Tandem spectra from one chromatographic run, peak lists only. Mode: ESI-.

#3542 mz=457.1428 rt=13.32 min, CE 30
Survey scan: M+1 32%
strong (>30%): 457.1406 246.9788 228.9674 184.9784 99.9258
medium (5-30%): 202.9893 116.9287 115.9204 88.0401
weak (<5%): 400.4243 392.0654 352.8262 314.9622 312.1596 247.9799 131.1575 128.9290 74.8869

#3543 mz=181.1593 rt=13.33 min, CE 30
strong (>30%): 181.1597
medium (5-30%): 179.1439 83.0502 71.0203

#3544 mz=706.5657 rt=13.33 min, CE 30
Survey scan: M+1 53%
strong (>30%): 270.2072 88.0403
medium (5-30%): 271.2099 226.2176

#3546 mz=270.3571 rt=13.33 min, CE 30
strong (>30%): 88.0403
medium (5-30%): 226.2177

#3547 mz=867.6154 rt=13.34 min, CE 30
strong (>30%): 867.6068 270.2083 88.0403
medium (5-30%): 805.6313 795.7639 322.1787 271.2111 249.0172
weak (<5%): 557.6207 250.0236 159.0543 68.9362

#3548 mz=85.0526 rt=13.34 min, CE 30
strong (>30%): 57.3752

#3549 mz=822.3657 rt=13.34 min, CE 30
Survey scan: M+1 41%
strong (>30%): 270.2076 88.0404
medium (5-30%): 271.2099 226.2169
weak (<5%): 772.9050

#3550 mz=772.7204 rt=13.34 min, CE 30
strong (>30%): 382.9832 270.2076 252.8337 216.0007 156.9371 106.8583 103.1401

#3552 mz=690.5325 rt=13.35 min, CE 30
strong (>30%): 270.2073 88.0403
medium (5-30%): 271.2112 255.2331 226.2180 140.0115 78.9589
weak (<5%): 312.6629 242.8603 222.9095 57.0828

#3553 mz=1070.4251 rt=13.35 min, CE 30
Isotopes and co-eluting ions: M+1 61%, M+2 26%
strong (>30%): 270.2074 88.0403
medium (5-30%): 226.2177
weak (<5%): 271.2114

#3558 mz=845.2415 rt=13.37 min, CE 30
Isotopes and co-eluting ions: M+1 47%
strong (>30%): 741.7793 499.3983 277.0775 132.9081 89.1210 88.0403

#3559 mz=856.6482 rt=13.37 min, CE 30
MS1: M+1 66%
strong (>30%): 563.4036 270.2070 88.0403
medium (5-30%): 856.6452 564.4102 271.2106 226.2175 67.9606
weak (<5%): 839.6459 772.9952 379.7424 200.8516

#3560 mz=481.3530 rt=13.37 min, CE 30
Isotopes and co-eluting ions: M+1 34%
strong (>30%): 481.3581 256.2363 255.2327
medium (5-30%): 428.2313 414.0368 253.2181 224.0699 164.0318 144.1100 117.0822 96.9596 69.0510 69.0474 54.9249

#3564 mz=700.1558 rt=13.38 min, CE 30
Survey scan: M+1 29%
strong (>30%): 84.0090
weak (<5%): 88.0403

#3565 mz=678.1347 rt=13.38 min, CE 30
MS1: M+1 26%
strong (>30%): 61.9883
medium (5-30%): 140.0119 78.9590
weak (<5%): 270.2088 68.0782

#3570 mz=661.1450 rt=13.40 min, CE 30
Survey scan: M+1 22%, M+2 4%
strong (>30%): 661.1418 535.1135 515.1082 270.2091 103.0402 88.0404
medium (5-30%): 506.3459 495.1005 455.0924 389.0605 325.8282 223.1363 195.7864

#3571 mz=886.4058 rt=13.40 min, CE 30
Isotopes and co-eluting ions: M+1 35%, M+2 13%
strong (>30%): 270.2071 88.0403
medium (5-30%): 271.2113 226.2177
weak (<5%): 772.8809 623.7261 257.9362 157.1208 102.9538 102.8806 74.9570

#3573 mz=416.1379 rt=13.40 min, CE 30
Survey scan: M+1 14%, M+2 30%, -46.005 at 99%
strong (>30%): 416.1369 205.9757 187.9650 143.9752
medium (5-30%): 161.9858 103.9201
weak (<5%): 106.9437 88.0402

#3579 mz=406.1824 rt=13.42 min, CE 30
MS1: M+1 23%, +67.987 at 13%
strong (>30%): 338.1952 270.2072 88.0404
medium (5-30%): 406.1789 226.2181 177.9363 112.9856
weak (<5%): 339.1979 310.1819 299.3343 271.2098 195.9467 169.8683 100.0843

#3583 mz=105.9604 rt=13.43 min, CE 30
strong (>30%): 97.2181 91.2237 90.0999 79.6348 78.1725

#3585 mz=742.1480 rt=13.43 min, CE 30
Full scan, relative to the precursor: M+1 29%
strong (>30%): 61.9884

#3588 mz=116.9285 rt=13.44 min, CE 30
strong (>30%): 97.4371 67.7943
medium (5-30%): 113.1839 91.0648

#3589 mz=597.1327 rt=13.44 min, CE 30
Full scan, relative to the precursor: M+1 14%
strong (>30%): 314.9776 300.9327 145.2021 118.1388 110.7590 97.7744 90.3019 77.8552 66.5242 58.2145 50.6731

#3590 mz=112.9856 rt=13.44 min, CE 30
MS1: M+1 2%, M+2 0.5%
strong (>30%): 97.4393
medium (5-30%): 82.8559 60.8532

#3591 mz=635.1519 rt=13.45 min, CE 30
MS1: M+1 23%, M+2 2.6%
strong (>30%): 354.1839 343.9993 150.8165 88.0406

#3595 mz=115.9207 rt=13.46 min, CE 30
strong (>30%): 97.4424 96.7635 82.3691 75.3488 66.4305 60.7162 50.3136

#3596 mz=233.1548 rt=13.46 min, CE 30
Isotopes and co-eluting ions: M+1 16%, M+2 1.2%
strong (>30%): 233.1545
weak (<5%): 233.2033 233.1059

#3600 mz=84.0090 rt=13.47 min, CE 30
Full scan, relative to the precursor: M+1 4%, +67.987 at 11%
strong (>30%): 68.3604
medium (5-30%): 80.7602 62.9785 59.5039

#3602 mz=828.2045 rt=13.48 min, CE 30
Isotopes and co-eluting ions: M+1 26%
strong (>30%): 84.0090
weak (<5%): 811.8712 687.6711 623.1215 456.4825 397.1137 284.1574 128.9511 126.1241

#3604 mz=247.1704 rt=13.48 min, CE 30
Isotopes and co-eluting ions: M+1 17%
strong (>30%): 247.1702

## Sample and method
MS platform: Thermo Scientific Q Exactive Plus
